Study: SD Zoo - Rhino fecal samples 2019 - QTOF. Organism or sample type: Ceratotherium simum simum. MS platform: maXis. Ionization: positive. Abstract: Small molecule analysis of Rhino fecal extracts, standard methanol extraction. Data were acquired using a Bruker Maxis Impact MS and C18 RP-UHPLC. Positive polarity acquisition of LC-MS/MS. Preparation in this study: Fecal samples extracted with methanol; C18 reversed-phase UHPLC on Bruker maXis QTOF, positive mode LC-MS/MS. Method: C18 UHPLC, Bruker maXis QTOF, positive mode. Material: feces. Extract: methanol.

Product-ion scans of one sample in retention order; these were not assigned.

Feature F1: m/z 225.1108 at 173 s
127.0544|4%,
133.0660|10%,
154.0654|46%,
155.0583|4%,
161.0597|5%,
180.0659|4%,
181.0773|100%,
182.0771|12%,
199.0858|70%,
200.0896|4%

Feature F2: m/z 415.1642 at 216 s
123.0427|4%,
209.0497|20%,
227.0595|35%,
228.0619|10%,
245.0696|100%,
246.0728|13%,
263.0801|59%,
264.0841|8%,
281.0927|4%,
413.2632|6%

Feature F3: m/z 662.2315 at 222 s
249.0915|3%,
267.1022|21%,
268.1059|4%,
295.0968|100%,
296.1006|20%,
313.1075|11%

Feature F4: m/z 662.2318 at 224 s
267.1022|20%,
268.1040|4%,
295.0966|100%,
296.0999|19%,
313.1067|10%

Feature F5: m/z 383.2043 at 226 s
121.1003|7%,
161.1291|6%,
165.0885|5%,
169.0836|5%,
173.0904|7%,
183.0634|6%,
339.0337|8%,
367.0305|6%,
381.1898|19%,
383.2053|100%

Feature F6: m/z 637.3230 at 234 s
287.1376|10%,
305.1507|12%,
333.0615|8%,
343.1670|37%,
344.1736|100%,
345.1778|19%,
369.2248|5%,
469.2554|13%,
512.2418|13%,
637.3235|36%

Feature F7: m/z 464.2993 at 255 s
136.0632|14%,
152.0601|14%,
157.0605|5%,
257.1381|5%,
273.0429|11%,
287.1443|8%,
303.1334|5%,
305.1451|7%,
462.2884|11%,
464.2986|100%

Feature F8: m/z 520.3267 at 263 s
120.0819|3%,
123.0429|5%,
123.0798|3%,
195.1008|3%,
199.1789|4%,
251.1291|3%,
402.2673|5%,
420.2747|3%,
518.2712|3%,
520.3277|100%

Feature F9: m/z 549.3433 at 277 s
299.1764|45%,
300.1832|100%,
301.1873|21%,
424.2623|11%,
425.2685|20%,
426.2675|6%,
549.3417|27%

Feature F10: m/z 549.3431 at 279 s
197.0794|4%,
299.1755|51%,
300.1838|100%,
301.1887|29%,
302.1897|3%,
424.2616|8%,
425.2658|14%,
426.2740|14%,
547.3292|6%,
549.3452|32%

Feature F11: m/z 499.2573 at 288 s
239.0937|11%,
269.1055|47%,
287.1176|81%,
288.1216|15%,
305.1279|100%,
306.1304|11%,
323.1397|13%,
386.2701|15%,
404.2832|18%,
499.2561|12%

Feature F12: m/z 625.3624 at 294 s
393.9703|4%,
455.9882|3%,
475.9922|4%,
477.9894|5%,
540.0064|13%,
558.0172|4%,
622.0286|100%,
623.0314|26%

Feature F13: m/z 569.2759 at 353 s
121.0631|10%,
123.0419|12%,
161.1349|7%,
177.0896|8%,
179.0710|9%,
181.0820|7%,
295.1503|8%,
567.2601|9%,
567.3105|7%,
569.2738|100%

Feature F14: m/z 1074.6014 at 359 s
342.1833|11%,
588.3209|38%,
701.3998|16%,
702.4075|12%,
848.4403|13%,
961.5170|32%,
962.5205|17%,
1010.6033|14%,
1046.6067|10%,
1074.6019|100%

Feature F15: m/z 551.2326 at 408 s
123.0437|7%,
179.1051|6%,
197.0787|5%,
479.2477|9%,
492.2130|5%,
521.2555|7%,
523.2678|11%,
524.2838|7%,
525.2824|5%,
551.2320|100%

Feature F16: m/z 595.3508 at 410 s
121.0629|13%,
123.0419|14%,
177.1112|12%,
181.0828|10%,
197.0807|11%,
291.2318|11%,
407.2006|10%,
566.3221|10%,
593.3446|14%,
595.3486|100%

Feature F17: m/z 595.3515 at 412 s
89.0597|7%,
121.0649|10%,
123.0428|6%,
147.0808|8%,
165.0908|7%,
181.0824|8%,
195.0971|6%,
247.2079|7%,
593.3378|7%,
595.3522|100%

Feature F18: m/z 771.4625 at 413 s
123.0417|3%,
133.0865|6%,
165.0906|2%,
177.1115|5%,
180.0724|2%,
197.0782|2%,
209.0777|3%,
211.0957|2%,
247.2051|5%,
771.4608|100%

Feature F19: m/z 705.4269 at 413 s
89.0596|2%,
121.0638|3%,
133.0861|5%,
137.0568|2%,
177.1131|3%,
197.0790|2%,
247.2068|3%,
291.2300|2%,
702.4128|2%,
705.4214|100%

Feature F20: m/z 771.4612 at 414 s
123.0438|5%,
137.0578|3%,
181.0831|3%,
197.0782|3%,
209.0778|3%,
223.0955|4%,
251.1248|3%,
385.1797|3%,
397.1799|3%,
771.4623|100%

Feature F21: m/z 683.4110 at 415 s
89.0600|3%,
123.0424|3%,
133.0851|3%,
177.1094|2%,
179.1041|3%,
291.2345|3%,
451.2286|2%,
681.3878|3%,
681.4227|3%,
683.4087|100%

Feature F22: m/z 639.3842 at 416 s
89.0610|2%,
121.0669|2%,
124.0805|2%,
133.0857|3%,
149.0955|2%,
247.2107|4%,
291.2304|4%,
596.3262|2%,
637.3759|4%,
639.3830|100%

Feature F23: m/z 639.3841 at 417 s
123.0422|4%,
123.0793|4%,
177.1165|4%,
179.1070|4%,
247.2085|4%,
277.1419|3%,
311.1433|4%,
313.1602|3%,
637.4358|4%,
639.3834|100%

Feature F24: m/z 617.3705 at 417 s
331.9544|7%,
333.9502|6%,
393.9699|8%,
413.9758|7%,
415.9691|7%,
475.9977|16%,
477.9924|24%,
540.0067|54%,
558.0140|15%,
617.3699|100%

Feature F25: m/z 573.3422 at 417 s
123.0427|22%,
181.0823|14%,
195.1011|10%,
197.0775|9%,
237.1093|8%,
325.1623|9%,
329.1567|8%,
570.3354|9%,
571.3570|9%,
573.3434|100%

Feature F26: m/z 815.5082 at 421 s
123.0433|9%,
137.0576|5%,
163.0723|5%,
177.0883|5%,
195.1030|5%,
197.0804|5%,
221.1117|6%,
237.1070|4%,
269.1359|4%,
815.5106|100%

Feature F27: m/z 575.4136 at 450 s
97.0688|4%,
123.0442|9%,
179.0658|3%,
181.0829|4%,
197.0809|6%,
211.0932|4%,
255.1218|5%,
325.1635|3%,
329.1608|3%,
575.4144|100%

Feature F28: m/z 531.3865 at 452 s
123.0412|17%,
137.0573|8%,
139.0769|5%,
179.0685|6%,
181.0829|9%,
183.0653|6%,
193.0833|8%,
255.1217|6%,
265.1397|5%,
531.3871|100%

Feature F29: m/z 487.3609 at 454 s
123.0441|17%,
165.0561|9%,
195.1024|9%,
197.0775|6%,
209.0822|7%,
223.0971|12%,
255.1199|6%,
283.1160|6%,
485.3031|6%,
487.3595|100%

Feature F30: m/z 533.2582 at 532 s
123.0426|100%,
137.0566|88%,
179.0674|52%,
181.0820|51%,
183.0633|35%,
195.1000|32%,
197.0794|50%,
237.1072|34%,
255.1205|50%,
531.3926|39%
